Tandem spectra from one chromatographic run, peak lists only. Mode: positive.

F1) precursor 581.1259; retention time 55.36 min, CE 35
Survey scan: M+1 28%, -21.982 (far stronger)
INTENSE (30-100%): [537.2691; 373.2089; 417.2021]
FAINT (0-10%): [495.3055; 399.1323; 519.2682; 477.2333; 391.1965]

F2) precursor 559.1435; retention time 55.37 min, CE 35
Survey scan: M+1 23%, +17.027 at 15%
INTENSE (30-100%): [541.3900; 542.3915]
MODERATE (10-30%): [395.3196; 524.0816; 516.3984]
FAINT (0-10%): [515.4691; 536.1122; 318.2256; 438.4834; 514.3141; 532.5402; 406.1849; 530.7330; 331.1989; 475.9863; 415.0316; 477.0365; 485.2856]

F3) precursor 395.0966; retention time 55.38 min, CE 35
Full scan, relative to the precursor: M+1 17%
INTENSE (30-100%): [146.9505]
MODERATE (10-30%): [377.1493; 291.0808]
FAINT (0-10%): [119.0361; 165.0745; 231.0678; 126.9373]

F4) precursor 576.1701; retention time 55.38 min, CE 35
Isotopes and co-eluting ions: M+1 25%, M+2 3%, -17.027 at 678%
INTENSE (30-100%): [395.1775; 558.6230]
MODERATE (10-30%): [557.5937]

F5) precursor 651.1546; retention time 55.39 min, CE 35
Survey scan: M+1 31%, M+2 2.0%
INTENSE (30-100%): [271.1028; 519.1791]
MODERATE (10-30%): [520.1867; 272.1712]
FAINT (0-10%): [565.1395; 433.1570; 475.2046; 403.2690]

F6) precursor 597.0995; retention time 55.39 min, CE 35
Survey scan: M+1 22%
INTENSE (30-100%): [553.2144; 433.0221]
MODERATE (10-30%): [302.1183; 579.4661]
FAINT (0-10%): [301.2488; 578.3477; 511.1868; 502.1276; 388.9858; 464.2133; 569.4203; 565.4624; 283.0892; 434.1697; 461.4418; 510.0350; 495.3315; 451.1563]

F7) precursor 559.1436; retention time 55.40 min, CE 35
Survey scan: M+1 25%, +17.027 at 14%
INTENSE (30-100%): [542.2280; 541.3994; 523.2603; 524.9232]
MODERATE (10-30%): [532.2952; 423.1479; 395.1086; 311.2803; 538.6263; 527.5347; 271.0643; 515.1551; 472.4711; 413.4885; 550.8635; 251.8718; 341.3054; 250.9279]

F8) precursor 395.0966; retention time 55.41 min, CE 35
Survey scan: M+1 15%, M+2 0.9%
INTENSE (30-100%): [146.9550]
MODERATE (10-30%): [291.1670; 377.1332]
FAINT (0-10%): [165.0355; 119.0391; 231.0626; 126.9588]

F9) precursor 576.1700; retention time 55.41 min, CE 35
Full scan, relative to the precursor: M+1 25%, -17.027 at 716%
INTENSE (30-100%): [395.1043; 558.8577]
MODERATE (10-30%): [558.2083]
FAINT (0-10%): [557.3218; 411.1765; 359.0320; 566.4885]

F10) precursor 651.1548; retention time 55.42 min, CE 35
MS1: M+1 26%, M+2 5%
INTENSE (30-100%): [271.0624; 519.1590]
MODERATE (10-30%): [272.0516; 520.1324]
FAINT (0-10%): [565.0759; 433.0692; 475.0705; 403.1808]

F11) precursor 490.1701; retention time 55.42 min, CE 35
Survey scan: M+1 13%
INTENSE (30-100%): [342.3025; 271.0770; 272.1025; 341.2857; 309.0806]
MODERATE (10-30%): [343.3376; 471.2949; 147.0122; 472.3015]
FAINT (0-10%): [404.4137; 317.1557; 458.2790; 386.2245; 368.2136; 448.8365; 308.3272; 460.2949; 414.1657]

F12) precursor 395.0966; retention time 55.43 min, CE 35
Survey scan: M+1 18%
INTENSE (30-100%): [146.9438]
MODERATE (10-30%): [291.1080; 377.1564]
FAINT (0-10%): [164.9479; 118.9848; 231.0711; 126.9753]

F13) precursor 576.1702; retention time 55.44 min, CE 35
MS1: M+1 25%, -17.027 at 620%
INTENSE (30-100%): [395.1404; 558.6231]
MODERATE (10-30%): [557.5895]

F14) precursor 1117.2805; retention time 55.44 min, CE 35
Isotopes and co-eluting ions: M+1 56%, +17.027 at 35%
INTENSE (30-100%): [617.3949; 1017.4253; 587.4182; 599.3619; 1098.3807; 656.3363; 1099.5570]
MODERATE (10-30%): [597.4941; 954.5455; 951.6061; 807.3146; 871.5334; 1084.4067; 952.6171; 1102.1091; 449.2333; 1035.7058; 660.6388]

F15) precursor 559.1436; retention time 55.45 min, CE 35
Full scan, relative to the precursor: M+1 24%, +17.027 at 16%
INTENSE (30-100%): [543.3749; 542.4833; 517.3405; 524.6254; 516.6856; 551.5464]
MODERATE (10-30%): [395.3419; 525.4349; 312.3465; 496.3400; 328.3455; 474.7047; 365.3854; 271.1194; 253.2765; 515.4446; 353.4320; 533.0809]

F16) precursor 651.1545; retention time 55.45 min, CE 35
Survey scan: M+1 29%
INTENSE (30-100%): [271.1045; 519.1542]
MODERATE (10-30%): [272.1209; 520.1630]
FAINT (0-10%): [565.0659; 433.1187; 475.2166; 633.3193; 403.1613]

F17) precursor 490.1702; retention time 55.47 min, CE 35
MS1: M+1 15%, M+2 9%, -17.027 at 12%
INTENSE (30-100%): [342.2424; 271.0771; 272.0589; 341.3318; 343.2390]
MODERATE (10-30%): [309.2020; 147.0306; 471.2182; 472.2878]
FAINT (0-10%): [404.4010; 368.0003; 317.0941; 446.1814; 458.3264; 337.1652; 473.1025; 460.1021; 414.3695]

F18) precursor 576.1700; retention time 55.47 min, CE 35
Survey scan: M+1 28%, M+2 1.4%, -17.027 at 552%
INTENSE (30-100%): [395.1251; 558.4412; 396.1635; 559.2872]
MODERATE (10-30%): [559.9340; 533.3069]
FAINT (0-10%): [541.5255; 540.6209; 546.9427; 495.6915; 544.3658; 402.2104; 412.3111; 423.3787; 424.9135; 433.3690; 411.3801; 440.2906]

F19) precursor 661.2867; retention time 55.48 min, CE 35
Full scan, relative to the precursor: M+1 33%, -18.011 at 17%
INTENSE (30-100%): [643.2945; 629.4109; 617.4536]
MODERATE (10-30%): [611.0242; 611.6301]
FAINT (0-10%): [490.2031; 526.8805; 522.4337; 574.8194; 413.1842; 371.3231; 601.5830; 504.4753; 525.7250; 315.2653; 575.7474; 484.0980; 585.6916]

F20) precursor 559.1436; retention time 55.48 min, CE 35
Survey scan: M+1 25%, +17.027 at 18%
INTENSE (30-100%): [543.2885; 542.3065; 517.4112]
MODERATE (10-30%): [342.2078; 313.1164; 500.3889; 469.4135; 531.4599; 524.3354; 516.4253; 287.9876; 297.1159; 496.7811; 533.1578; 203.1050]
FAINT (0-10%): [257.1663; 321.2918; 359.1235]

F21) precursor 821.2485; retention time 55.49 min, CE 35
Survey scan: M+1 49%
INTENSE (30-100%): [519.2345; 271.0708]
FAINT (0-10%): [433.2171; 573.1589; 803.3478; 475.1742; 313.1417; 735.2354; 802.3177]

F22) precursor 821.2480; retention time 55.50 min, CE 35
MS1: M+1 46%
INTENSE (30-100%): [519.1771; 271.0872]
FAINT (0-10%): [433.1925; 573.2950; 475.1452; 802.3321; 735.1592; 555.3082]

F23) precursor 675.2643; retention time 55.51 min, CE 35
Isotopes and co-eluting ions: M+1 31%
INTENSE (30-100%): [657.3164]
FAINT (0-10%): [492.3388; 639.3151; 643.3183; 625.3752]

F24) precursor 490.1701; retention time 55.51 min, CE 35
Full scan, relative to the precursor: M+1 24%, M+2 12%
INTENSE (30-100%): [342.2809; 271.1527; 272.0679; 309.0749; 343.2290; 341.2486]
MODERATE (10-30%): [471.3881; 147.0062; 472.3745]
FAINT (0-10%): [337.2158; 460.3496; 386.2937; 458.4510; 404.4787; 360.1418; 308.1280; 317.2046; 368.3770]

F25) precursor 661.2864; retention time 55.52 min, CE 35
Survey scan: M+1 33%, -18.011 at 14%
INTENSE (30-100%): [629.3963; 643.2039; 617.4103]
MODERATE (10-30%): [504.3532; 522.7803; 522.0383; 599.1620; 643.8560; 313.1489; 368.9388; 361.1959; 642.2946; 581.1615; 611.4258; 587.6667; 628.4823]
FAINT (0-10%): [578.9206; 603.9776]

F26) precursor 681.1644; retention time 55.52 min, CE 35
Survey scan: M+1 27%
INTENSE (30-100%): [301.1880; 549.2447]
MODERATE (10-30%): [286.1643]
FAINT (0-10%): [595.0781; 463.1494; 662.3138; 505.1558; 531.2941; 663.3260; 258.1738; 433.2502]

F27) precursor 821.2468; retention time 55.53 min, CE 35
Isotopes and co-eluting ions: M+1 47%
INTENSE (30-100%): [519.1564; 271.1045]
MODERATE (10-30%): [433.2336]
FAINT (0-10%): [573.2513; 803.3073; 475.1871; 802.3956]

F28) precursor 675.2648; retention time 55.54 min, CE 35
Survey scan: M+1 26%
INTENSE (30-100%): [657.3117]
FAINT (0-10%): [492.3370; 639.5007; 625.3842; 643.4639; 504.3080]

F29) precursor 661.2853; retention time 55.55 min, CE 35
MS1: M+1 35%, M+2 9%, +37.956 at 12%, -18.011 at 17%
INTENSE (30-100%): [629.1830; 643.1917]
MODERATE (10-30%): [610.9399; 617.5182; 611.5427; 425.7754; 625.2598; 632.5934]
FAINT (0-10%): [504.2370; 363.2213; 587.3054; 538.2971; 594.6020; 469.5239; 364.8909; 522.2587; 589.4349; 404.3420]

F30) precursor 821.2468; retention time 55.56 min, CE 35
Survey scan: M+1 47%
INTENSE (30-100%): [519.1402; 271.0461]
MODERATE (10-30%): [520.2503; 272.1579]
FAINT (0-10%): [433.0683; 573.2341; 803.2501; 475.2595; 735.1086; 313.1754; 434.0751; 574.3598; 501.1302]

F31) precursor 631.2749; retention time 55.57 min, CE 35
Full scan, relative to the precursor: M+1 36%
INTENSE (30-100%): [613.2918; 587.2747]
MODERATE (10-30%): [464.3307]
FAINT (0-10%): [299.2084; 434.3867; 595.2960; 490.3012]

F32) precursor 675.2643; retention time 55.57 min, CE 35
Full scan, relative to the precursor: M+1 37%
INTENSE (30-100%): [657.3298]
MODERATE (10-30%): [492.2855]
FAINT (0-10%): [639.4504; 643.2640; 625.2879]

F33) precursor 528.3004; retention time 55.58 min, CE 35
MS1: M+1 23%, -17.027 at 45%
INTENSE (30-100%): [510.1624; 378.7047; 216.7895]
MODERATE (10-30%): [365.0161; 347.1904; 506.6063; 484.4250; 512.1326; 363.1487; 500.5074]
FAINT (0-10%): [497.9384; 486.4086; 309.1494; 485.5565; 399.0946; 483.3362; 496.0804; 380.0970]

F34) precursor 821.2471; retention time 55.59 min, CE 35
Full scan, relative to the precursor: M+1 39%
INTENSE (30-100%): [519.1312; 271.0728]
MODERATE (10-30%): [520.2052; 272.0640]
FAINT (0-10%): [433.0866; 573.3484; 475.1989; 313.0962; 803.3533; 501.1755; 735.2394; 555.3273]

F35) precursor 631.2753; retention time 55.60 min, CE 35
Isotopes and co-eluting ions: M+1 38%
INTENSE (30-100%): [613.2857; 587.2960]
MODERATE (10-30%): [464.2568]
FAINT (0-10%): [299.2491; 490.3353; 434.3542]

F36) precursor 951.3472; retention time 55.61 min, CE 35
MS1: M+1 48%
INTENSE (30-100%): [519.1891; 271.0872]
MODERATE (10-30%): [703.4609; 933.3904]
FAINT (0-10%): [685.3782; 932.2521; 433.2179; 520.1547; 313.1540]

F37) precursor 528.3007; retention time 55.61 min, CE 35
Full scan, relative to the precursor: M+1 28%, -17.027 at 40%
INTENSE (30-100%): [510.3280; 216.7815]
MODERATE (10-30%): [378.8694; 347.3483; 377.9427; 492.1497; 478.6563; 509.1402]
FAINT (0-10%): [376.2737; 317.3019; 424.0471; 363.4048; 392.0848; 381.2196; 440.1625; 484.3069; 497.3215; 502.8260]

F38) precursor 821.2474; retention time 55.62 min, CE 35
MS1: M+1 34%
INTENSE (30-100%): [519.1628; 271.0909]
MODERATE (10-30%): [520.2460; 272.1780]
FAINT (0-10%): [573.2183; 433.0880; 475.1219; 803.2930; 574.2435; 434.2435]

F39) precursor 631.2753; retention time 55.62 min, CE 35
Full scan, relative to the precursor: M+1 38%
INTENSE (30-100%): [613.3089; 587.3096; 614.2853]
MODERATE (10-30%): [588.3117; 464.2496]
FAINT (0-10%): [465.3346; 490.2825; 299.1804; 595.3152; 508.1867; 434.3044]

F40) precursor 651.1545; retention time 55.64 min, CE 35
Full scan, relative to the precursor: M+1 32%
INTENSE (30-100%): [271.1075; 519.1971]
FAINT (0-10%): [565.1942; 433.2305; 475.2172]

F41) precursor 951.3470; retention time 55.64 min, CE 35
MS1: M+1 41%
INTENSE (30-100%): [519.2661; 271.1114]
MODERATE (10-30%): [703.3624; 933.4092]
FAINT (0-10%): [685.3732; 433.1473; 932.3720; 349.2343; 865.1544; 920.1827; 667.0093; 561.0878; 915.3747; 520.1898; 337.3796]

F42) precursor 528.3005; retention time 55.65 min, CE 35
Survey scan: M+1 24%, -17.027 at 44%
INTENSE (30-100%): [510.1833]
MODERATE (10-30%): [216.7935; 378.2805; 309.3154; 379.0020]
FAINT (0-10%): [519.3801; 497.4555; 483.3018; 491.9911; 347.3988; 496.3214; 216.0526; 484.4323; 482.1440; 345.2905; 396.3772; 487.2180; 439.2547]

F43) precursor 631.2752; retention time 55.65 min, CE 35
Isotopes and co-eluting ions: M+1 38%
INTENSE (30-100%): [613.2914; 587.3033; 614.2920]
MODERATE (10-30%): [588.3282; 464.3008]
FAINT (0-10%): [434.2990; 299.1631; 465.3302; 490.2921]

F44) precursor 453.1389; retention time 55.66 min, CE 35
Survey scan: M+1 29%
INTENSE (30-100%): [147.0316; 291.1102]
MODERATE (10-30%): [309.0673; 435.2751]
FAINT (0-10%): [165.0474; 270.9331; 288.9951; 351.0729; 417.0856; 231.1672; 255.0305; 273.0418; 187.0323]

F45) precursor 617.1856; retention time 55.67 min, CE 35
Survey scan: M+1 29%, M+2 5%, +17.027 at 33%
INTENSE (30-100%): [599.3427; 598.4192]
MODERATE (10-30%): [572.3476; 464.4937; 581.3309; 573.4840]
FAINT (0-10%): [469.4037; 301.1518; 569.4736; 589.2587; 555.6707; 285.2560; 544.2260; 554.7490; 367.7433; 463.3275; 600.4861; 585.4308]

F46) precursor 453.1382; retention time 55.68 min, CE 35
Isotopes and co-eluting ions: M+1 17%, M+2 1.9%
INTENSE (30-100%): [146.9568; 291.0927]
MODERATE (10-30%): [309.0348; 435.1657]
FAINT (0-10%): [351.1244; 165.0590; 271.1555; 289.1135; 417.1807; 255.0376; 187.0365; 231.0086]

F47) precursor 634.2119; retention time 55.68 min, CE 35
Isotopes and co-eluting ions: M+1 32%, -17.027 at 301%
INTENSE (30-100%): [615.2463; 589.2178]
MODERATE (10-30%): [616.3535; 331.2402]
FAINT (0-10%): [313.1799; 315.2014; 466.3120; 590.3260; 453.1436; 269.0969; 587.3117; 597.2336; 465.3074; 270.3187; 613.3320; 601.4051]

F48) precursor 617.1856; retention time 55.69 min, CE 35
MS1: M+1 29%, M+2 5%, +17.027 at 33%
INTENSE (30-100%): [471.2748; 599.3447]
MODERATE (10-30%): [489.3255; 600.4636; 453.3631]
FAINT (0-10%): [386.2932; 573.4786; 299.1826; 581.5240; 543.3135; 582.4804; 274.1613; 464.2570; 285.1909; 371.2928; 308.2156; 589.4841; 553.2742]

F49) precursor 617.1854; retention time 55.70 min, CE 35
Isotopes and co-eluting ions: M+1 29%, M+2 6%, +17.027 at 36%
INTENSE (30-100%): [599.4083; 598.4273]
MODERATE (10-30%): [572.5064; 573.5689; 464.3209; 581.2687]
FAINT (0-10%): [469.3535; 571.4144; 569.7104; 301.1429; 368.3912; 555.7388; 452.3198; 563.3344; 441.1933; 580.2715; 436.3561; 555.0105]

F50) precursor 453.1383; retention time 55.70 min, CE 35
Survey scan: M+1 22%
INTENSE (30-100%): [146.9598; 291.1185]
MODERATE (10-30%): [309.1263; 435.0890]
FAINT (0-10%): [165.0761; 271.0978; 351.1388; 417.1678; 255.1104; 288.9188; 231.1015; 187.0677; 434.3667; 144.9145]

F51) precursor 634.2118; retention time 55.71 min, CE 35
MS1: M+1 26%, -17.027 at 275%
INTENSE (30-100%): [615.2846; 589.3463]
MODERATE (10-30%): [616.2849; 331.1668]
FAINT (0-10%): [588.4899; 315.2396; 313.2143; 466.2673; 590.4216; 597.2403; 453.0909; 269.1873; 601.3378; 587.2665; 316.2717; 465.4155; 332.2041]

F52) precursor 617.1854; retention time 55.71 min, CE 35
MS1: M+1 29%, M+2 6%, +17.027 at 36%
INTENSE (30-100%): [471.2865; 599.3300; 489.3029]
MODERATE (10-30%): [453.2488; 600.2729; 299.2026]
FAINT (0-10%): [386.3083; 573.5880; 464.2268; 285.2800; 274.1765; 368.1204; 582.4672; 581.1531; 179.1536; 555.8243; 308.1257; 527.2490]

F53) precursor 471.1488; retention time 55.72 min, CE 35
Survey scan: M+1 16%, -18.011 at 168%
INTENSE (30-100%): [453.1039]
MODERATE (10-30%): [452.4660; 288.9265]
FAINT (0-10%): [271.0860; 435.2675; 434.5329; 306.9429; 291.2447]

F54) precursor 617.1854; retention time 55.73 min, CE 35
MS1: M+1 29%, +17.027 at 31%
INTENSE (30-100%): [599.4062; 598.4193]
MODERATE (10-30%): [572.4721; 573.3687]
FAINT (0-10%): [452.4039; 464.4113; 580.9976; 569.3675; 545.2062; 284.9209; 534.7788; 585.3293; 563.4393; 589.6208; 455.2909; 488.1946; 469.4117; 553.9355]

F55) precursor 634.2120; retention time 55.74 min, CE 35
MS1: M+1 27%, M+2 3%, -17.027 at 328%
INTENSE (30-100%): [615.3066; 589.2119]
MODERATE (10-30%): [331.1528; 616.4038; 315.2264; 313.1766]
FAINT (0-10%): [597.3403; 590.3724; 453.1735; 332.1945; 287.1724; 269.1295; 466.3282; 271.1552; 452.4672; 613.5483; 465.3306; 598.4874]

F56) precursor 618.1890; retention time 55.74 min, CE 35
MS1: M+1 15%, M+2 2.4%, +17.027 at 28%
INTENSE (30-100%): [471.4243; 599.3336; 453.2795; 600.3381]
MODERATE (10-30%): [489.2232; 386.1712]
FAINT (0-10%): [299.3188; 573.4594; 581.3669; 470.8140; 464.2466; 574.4954; 285.1639; 368.4191; 571.5464; 351.3524; 556.3632; 450.1254]

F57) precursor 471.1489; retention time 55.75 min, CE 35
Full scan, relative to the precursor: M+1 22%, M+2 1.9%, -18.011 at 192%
INTENSE (30-100%): [453.0387]
MODERATE (10-30%): [452.3060]
FAINT (0-10%): [434.7970; 288.8903; 270.8752; 291.1617; 416.8847; 307.1228; 309.1045]

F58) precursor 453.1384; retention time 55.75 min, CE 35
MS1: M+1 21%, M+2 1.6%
INTENSE (30-100%): [146.9504; 291.0773]
MODERATE (10-30%): [435.0863; 309.0334; 351.1006; 292.1498]
FAINT (0-10%): [271.0657; 148.0450; 417.1728; 289.0438; 164.9629; 187.0522; 231.0475; 255.0712; 352.1902; 310.1635; 436.3205]

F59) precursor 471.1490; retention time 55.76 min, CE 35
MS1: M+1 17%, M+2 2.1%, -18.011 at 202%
INTENSE (30-100%): [453.0967]
MODERATE (10-30%): [452.4348]
FAINT (0-10%): [270.9510; 289.0673; 435.0459; 306.9724; 291.1431; 416.9142]

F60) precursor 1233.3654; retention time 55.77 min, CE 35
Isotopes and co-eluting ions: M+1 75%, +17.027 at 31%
INTENSE (30-100%): [886.8539]

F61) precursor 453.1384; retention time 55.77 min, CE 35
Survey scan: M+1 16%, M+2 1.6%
INTENSE (30-100%): [146.9751; 291.0728]
MODERATE (10-30%): [292.1913; 351.0892; 147.9985; 309.0259; 435.0119]
FAINT (0-10%): [271.0828; 352.1186; 436.0420; 417.0965; 255.0351; 231.0388; 288.9702; 165.0261; 310.0997; 187.0202; 272.1673]

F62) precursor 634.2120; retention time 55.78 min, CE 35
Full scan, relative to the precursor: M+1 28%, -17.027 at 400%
INTENSE (30-100%): [616.4203; 452.8431; 332.2301]
MODERATE (10-30%): [331.2002; 617.4435; 615.8065; 590.3783; 270.8791; 313.2731; 314.1376; 316.1904]
FAINT (0-10%): [315.2043; 291.1354; 591.3655; 269.3079; 598.1938; 413.4407; 255.2149]

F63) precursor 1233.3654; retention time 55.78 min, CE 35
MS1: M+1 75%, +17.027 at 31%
INTENSE (30-100%): [1113.6405; 901.3326; 1071.4933; 1162.8999; 744.4031]
MODERATE (10-30%): [728.4277]

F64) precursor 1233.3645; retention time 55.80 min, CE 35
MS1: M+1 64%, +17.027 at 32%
INTENSE (30-100%): [614.2319]

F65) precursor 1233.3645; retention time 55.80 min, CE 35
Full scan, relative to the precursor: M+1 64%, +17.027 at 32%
INTENSE (30-100%): [1157.3176; 983.4430; 984.2144; 1219.6829; 1102.3423; 1081.2048]

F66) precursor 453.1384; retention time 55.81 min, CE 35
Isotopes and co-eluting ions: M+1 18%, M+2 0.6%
INTENSE (30-100%): [146.9655; 291.0447]
MODERATE (10-30%): [292.0968; 148.0700; 309.0934; 351.1191; 271.1041; 435.0446]
FAINT (0-10%): [288.9680; 417.1231; 436.2021; 187.0972; 165.0140; 231.0959; 255.1573; 352.1597; 418.2380; 310.1495]

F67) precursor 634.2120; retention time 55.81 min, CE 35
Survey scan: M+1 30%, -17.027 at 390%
INTENSE (30-100%): [616.3108; 331.1559; 332.3021; 617.1997; 452.9943]
MODERATE (10-30%): [314.2612; 316.1770; 590.2570; 315.2913]
FAINT (0-10%): [598.1986; 313.2754; 533.5809; 466.8745; 288.2390; 617.8414; 251.0906; 601.5267; 451.8118]

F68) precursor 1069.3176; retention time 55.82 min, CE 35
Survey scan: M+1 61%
INTENSE (30-100%): [639.5581; 1022.5298; 777.2440; 900.6085; 898.5359; 750.3841; 940.8455; 1025.4333]
MODERATE (10-30%): [611.1903; 1050.7522]

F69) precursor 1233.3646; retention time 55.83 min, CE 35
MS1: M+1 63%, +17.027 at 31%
INTENSE (30-100%): [1058.5876]

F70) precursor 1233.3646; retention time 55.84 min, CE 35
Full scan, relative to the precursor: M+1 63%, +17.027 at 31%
INTENSE (30-100%): [511.8916; 904.6183; 1215.9054; 854.3884]
MODERATE (10-30%): [633.3982; 657.6776; 817.7688]

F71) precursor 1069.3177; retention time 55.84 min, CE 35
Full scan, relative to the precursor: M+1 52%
INTENSE (30-100%): [905.5959; 869.3644; 907.5431; 328.6446]

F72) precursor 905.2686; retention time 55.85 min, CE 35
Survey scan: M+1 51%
INTENSE (30-100%): [453.1940; 887.2872]
MODERATE (10-30%): [599.2479; 741.3852; 417.3551; 540.8381; 290.9944; 886.4036]
FAINT (0-10%): [707.3159; 333.4007; 567.2950; 851.2750; 308.9499; 416.7414; 743.4090; 255.1645; 616.3443; 723.3205]

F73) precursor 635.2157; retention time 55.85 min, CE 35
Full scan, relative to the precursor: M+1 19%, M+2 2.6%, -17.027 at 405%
INTENSE (30-100%): [616.4317; 331.2236; 617.3552; 332.2894; 314.2266]
MODERATE (10-30%): [316.1505; 313.1714; 315.2912; 598.5565; 503.0413]
FAINT (0-10%): [317.2614; 333.2956; 590.3533; 518.3046; 606.1783; 301.1529; 386.3521; 515.3273]

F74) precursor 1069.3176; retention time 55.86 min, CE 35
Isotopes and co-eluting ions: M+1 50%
INTENSE (30-100%): [599.5118; 774.3449; 687.8252; 905.4722; 745.5866; 740.3431]

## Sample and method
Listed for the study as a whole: Petroselinum crispum, blank sample
Acquired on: LTQ-FT (Thermo Fisher Scientific)
This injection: tissue: shoot; cultivar: Paramount; treatment: cultivation shelf grown; organism: Petroselinum crispum
Data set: LC-MS analysis of parsley
